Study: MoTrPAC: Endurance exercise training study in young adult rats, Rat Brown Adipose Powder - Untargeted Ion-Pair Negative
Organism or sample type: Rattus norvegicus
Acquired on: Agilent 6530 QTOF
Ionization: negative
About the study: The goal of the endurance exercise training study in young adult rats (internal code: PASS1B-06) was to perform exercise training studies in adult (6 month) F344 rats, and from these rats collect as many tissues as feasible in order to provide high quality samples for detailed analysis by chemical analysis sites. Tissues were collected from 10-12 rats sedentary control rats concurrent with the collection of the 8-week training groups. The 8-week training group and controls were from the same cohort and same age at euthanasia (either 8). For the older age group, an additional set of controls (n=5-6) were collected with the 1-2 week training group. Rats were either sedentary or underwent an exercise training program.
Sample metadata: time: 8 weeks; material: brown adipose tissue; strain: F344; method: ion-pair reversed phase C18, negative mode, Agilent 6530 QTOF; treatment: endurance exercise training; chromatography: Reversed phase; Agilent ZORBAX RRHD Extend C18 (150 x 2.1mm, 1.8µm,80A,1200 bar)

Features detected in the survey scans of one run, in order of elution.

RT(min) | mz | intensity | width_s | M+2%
14.47 | 872.194 | 7.1e3 | 8 | 18
14.47 | 595.290 | 6.7e3 | 6 | -
14.47 | 957.168 | 6.2e3 | 8 | 21
14.47 | 1042.141 | 5.3e3 | 8 | 30
14.47 | 379.142 | 4.4e3 | 8 | -
14.47 | 354.211 | 3.5e3 | 7 | -
14.47 | 1090.004 | 3.1e3 | 26 | -
14.47 | 1170.016 | 2.9e3 | 31 | -
14.47 | 1074.007 | 2.8e3 | 31 | -
14.47 | 1148.004 | 2.7e3 | 13 | -
14.47 | 977.982 | 2.5e3 | 9 | -
14.47 | 1114.010 | 2.5e3 | 37 | -
14.47 | 937.985 | 2.4e3 | 5 | -
14.47 | 934.000 | 2.4e3 | 18 | -
14.47 | 365.220 | 2.4e3 | 4 | -
14.47 | 796.492 | 2.3e3 | 7 | -
14.47 | 923.992 | 2.1e3 | 23 | -
14.49 | 1016.003 | 2.8e3 | 23 | -
14.49 | 1026.000 | 2.7e3 | 28 | -
14.49 | 993.998 | 2.6e3 | 27 | -
14.49 | 1035.995 | 2.3e3 | 7 | -
14.49 | 1190.993 | 2.3e3 | 8 | -
14.49 | 964.330 | 2.2e3 | 5 | -
14.49 | 949.996 | 2.2e3 | 19 | -
14.50 | 794.922 | 4.6e3 | 5 | -
14.50 | 544.261 | 4.3e3 | 33 | -
14.50 | 472.321 | 3.6e3 | 5 | -
14.50 | 1062.002 | 3.0e3 | 30 | -
14.50 | 1178.015 | 2.9e3 | 29 | -
14.50 | 1108.007 | 2.9e3 | 34 | -
14.50 | 1014.001 | 2.6e3 | 25 | -
14.50 | 1138.008 | 2.6e3 | 16 | -
14.50 | 402.283 | 2.3e3 | 21 | -
14.50 | 416.233 | 2.2e3 | 4 | -
14.52 | 280.150 | 4.0e3 | 14 | -
14.52 | 1102.003 | 2.7e3 | 21 | -
14.54 | 1044.294 | 1.1e4 | 7 | 18
14.54 | 388.232 | 7.1e3 | 6 | -
14.54 | 1066.274 | 3.7e3 | 5 | -
14.54 | 291.186 | 3.1e3 | 4 | -
14.54 | 1011.992 | 2.3e3 | 14 | -
14.54 | 968.000 | 2.3e3 | 24 | -
14.54 | 799.449 | 2.1e3 | 4 | -
14.55 | 501.302 | 9.2e3 | 6 | -
14.55 | 295.218 | 8.4e3 | 5 | -
14.55 | 756.224 | 8.3e3 | 5 | -
14.55 | 671.250 | 7.2e3 | 5 | -
14.55 | 841.198 | 6.0e3 | 5 | -
14.55 | 926.173 | 4.8e3 | 5 | -
14.55 | 1075.975 | 3.1e3 | 12 | -
14.57 | 581.315 | 8.1e3 | 5 | -
14.57 | 611.362 | 8.1e3 | 7 | -
14.57 | 974.255 | 3.1e3 | 5 | -
14.57 | 810.570 | 2.9e3 | 13 | -
14.57 | 1192.015 | 2.8e3 | 28 | -
14.57 | 998.254 | 2.0e3 | 8 | -
14.59 | 283.232 | 3.4e3 | 6 | -
14.59 | 283.253 | 2.7e3 | 11 | -
14.60 | 529.316 | 1.1e4 | 6 | -
14.60 | 662.260 | 6.6e3 | 5 | -
14.60 | 905.983 | 5.9e3 | 7 | -
14.60 | 809.573 | 5.9e3 | 19 | 24
14.60 | 990.968 | 4.2e3 | 13 | -
14.60 | 489.354 | 3.8e3 | 8 | -
14.60 | 328.188 | 3.2e3 | 23 | -
14.60 | 813.469 | 3.1e3 | 10 | -
14.60 | 1160.923 | 2.5e3 | 5 | -
14.60 | 991.984 | 2.1e3 | 6 | -
14.62 | 821.011 | 9.1e3 | 11 | -
14.62 | 937.380 | 3.5e3 | 4 | -
14.62 | 494.320 | 3.4e3 | 8 | -
14.62 | 205.077 | 3.3e3 | 7 | -
14.62 | 553.323 | 3.0e3 | 7 | -
14.62 | 522.330 | 2.8e3 | 4 | -
14.64 | 227.196 | 1.1e4 | 7 | -
14.64 | 505.332 | 1.1e4 | 6 | -
14.64 | 518.256 | 9.5e3 | 6 | -
14.64 | 767.429 | 6.9e3 | 6 | -
14.64 | 905.991 | 5.7e3 | 8 | -
14.64 | 293.172 | 5.6e3 | 7 | -
14.64 | 754.505 | 5.4e3 | 6 | -
14.64 | 543.354 | 5.1e3 | 5 | -
14.64 | 1070.186 | 4.9e3 | 7 | -
14.64 | 374.155 | 4.4e3 | 7 | -
14.64 | 979.460 | 3.2e3 | 7 | -
14.64 | 297.235 | 2.3e3 | 7 | -
14.64 | 1090.016 | 2.2e3 | 12 | -
14.64 | 858.158 | 2.1e3 | 4 | -
14.64 | 631.296 | 2.1e3 | 8 | -
14.65 | 808.577 | 1.0e4 | 8 | -
14.65 | 900.237 | 9.6e3 | 8 | -
14.65 | 736.039 | 9.5e3 | 8 | -
14.65 | 824.534 | 8.9e3 | 7 | -
14.65 | 323.163 | 8.1e3 | 8 | -
14.65 | 557.414 | 6.5e3 | 6 | -
14.65 | 985.212 | 6.3e3 | 9 | -
14.65 | 1064.436 | 3.5e3 | 6 | -
14.65 | 1155.161 | 3.2e3 | 9 | -
14.65 | 570.309 | 2.9e3 | 24 | -
14.65 | 1149.409 | 2.6e3 | 7 | -
14.65 | 826.536 | 2.1e3 | 6 | -
14.69 | 603.305 | 7.7e3 | 9 | -
14.69 | 494.332 | 3.3e3 | 18 | -
14.69 | 565.333 | 2.2e3 | 14 | -
14.69 | 572.314 | 2.0e3 | 9 | -
14.70 | 314.164 | 9.1e3 | 8 | -
14.70 | 647.313 | 5.2e3 | 8 | -
14.70 | 825.537 | 5.0e3 | 7 | -
14.70 | 752.476 | 4.1e3 | 6 | -
14.70 | 483.113 | 2.6e3 | 9 | -
14.70 | 478.139 | 2.4e3 | 7 | -
14.70 | 626.334 | 2.1e3 | 6 | -
14.70 | 822.590 | 2.0e3 | 8 | -
14.74 | 555.345 | 1.0e4 | 6 | -
14.74 | 130.944 | 7.6e3 | 19 | -
14.74 | 953.446 | 7.5e3 | 7 | 25
14.74 | 600.331 | 3.5e3 | 7 | -
14.74 | 974.288 | 3.4e3 | 8 | -
14.74 | 614.271 | 3.2e3 | 7 | -
14.74 | 476.346 | 2.6e3 | 5 | -
14.74 | 902.208 | 2.3e3 | 5 | -
14.75 | 643.289 | 1.1e4 | 7 | -
14.75 | 474.263 | 8.8e3 | 6 | -
14.75 | 931.465 | 7.0e3 | 7 | 26
14.75 | 1097.613 | 6.2e3 | 4 | -
14.75 | 576.331 | 5.6e3 | 4 | -
14.75 | 732.253 | 5.0e3 | 4 | -
14.75 | 1119.594 | 3.9e3 | 3 | -
14.75 | 1038.422 | 3.5e3 | 6 | -
14.75 | 559.320 | 3.0e3 | 5 | -
14.75 | 1123.403 | 2.9e3 | 7 | -
14.77 | 701.292 | 8.3e3 | 7 | -
14.77 | 959.200 | 7.9e3 | 7 | -
14.77 | 1044.177 | 5.4e3 | 7 | -
14.77 | 485.280 | 4.2e3 | 5 | -
14.77 | 1129.153 | 3.9e3 | 4 | -
14.77 | 894.947 | 3.7e3 | 4 | -
14.77 | 486.877 | 3.1e3 | 12 | -
14.77 | 590.327 | 2.7e3 | 5 | -
14.77 | 967.462 | 2.3e3 | 4 | -
14.79 | 653.247 | 5.6e3 | 5 | -
14.79 | 570.331 | 3.5e3 | 8 | -
14.79 | 401.899 | 3.0e3 | 7 | -
14.79 | 656.832 | 2.7e3 | 12 | -
14.80 | 546.302 | 8.2e3 | 5 | -
14.80 | 765.245 | 8.1e3 | 4 | -
14.80 | 850.223 | 5.6e3 | 4 | -
14.80 | 253.218 | 5.1e3 | 6 | -
14.80 | 629.247 | 4.6e3 | 4 | -
14.80 | 434.238 | 4.5e3 | 4 | -
14.80 | 896.340 | 4.0e3 | 5 | -
14.80 | 571.853 | 3.1e3 | 11 | -
14.80 | 677.291 | 2.7e3 | 5 | -
14.80 | 945.479 | 2.6e3 | 6 | -
14.80 | 741.809 | 2.5e3 | 11 | -
14.80 | 277.218 | 2.4e3 | 5 | -
14.80 | 497.314 | 2.3e3 | 7 | -
14.80 | 337.185 | 2.2e3 | 6 | -
14.80 | 316.921 | 2.1e3 | 16 | -
14.82 | 829.295 | 5.6e3 | 6 | -
14.82 | 920.026 | 3.4e3 | 10 | -
14.82 | 558.430 | 2.8e3 | 9 | -
14.82 | 921.480 | 2.6e3 | 3 | -
14.82 | 785.499 | 2.3e3 | 6 | -
14.82 | 493.338 | 2.2e3 | 18 | -
14.82 | 943.462 | 2.2e3 | 4 | -
14.82 | 1005.007 | 2.2e3 | 9 | -
14.84 | 410.237 | 1.0e4 | 5 | -
14.84 | 665.094 | 9.7e3 | 10 | -
14.84 | 750.072 | 5.3e3 | 10 | -
14.84 | 835.049 | 4.5e3 | 10 | -
14.84 | 659.343 | 2.5e3 | 15 | -
14.84 | 1013.267 | 2.1e3 | 7 | -
14.84 | 725.257 | 2.1e3 | 6 | -
14.84 | 620.218 | 2.0e3 | 4 | -
14.85 | 651.376 | 1.0e4 | 10 | -
14.85 | 673.358 | 8.4e3 | 9 | -
14.85 | 818.501 | 8.4e3 | 5 | 20
14.85 | 669.296 | 6.9e3 | 7 | -
14.85 | 605.246 | 4.9e3 | 6 | -
14.85 | 758.335 | 4.6e3 | 10 | -
14.85 | 776.451 | 4.5e3 | 4 | -
14.85 | 640.283 | 4.4e3 | 5 | -
14.85 | 535.240 | 4.2e3 | 5 | -
14.85 | 843.312 | 3.9e3 | 9 | 29
14.85 | 557.308 | 3.9e3 | 4 | -
14.85 | 852.583 | 3.4e3 | 8 | -
14.85 | 903.479 | 3.3e3 | 4 | -
14.85 | 928.291 | 2.7e3 | 9 | -
14.85 | 388.181 | 2.7e3 | 9 | -
14.85 | 810.236 | 2.6e3 | 5 | -
14.85 | 637.360 | 2.6e3 | 11 | -
14.85 | 822.610 | 2.5e3 | 20 | 52
14.85 | 554.302 | 2.3e3 | 10 | -
14.85 | 895.215 | 2.1e3 | 5 | -
14.87 | 976.307 | 9.2e3 | 7 | 18
14.87 | 407.188 | 8.1e3 | 11 | -
14.87 | 645.308 | 7.8e3 | 5 | -
14.87 | 378.158 | 4.8e3 | 4 | -
14.87 | 833.466 | 4.6e3 | 4 | -
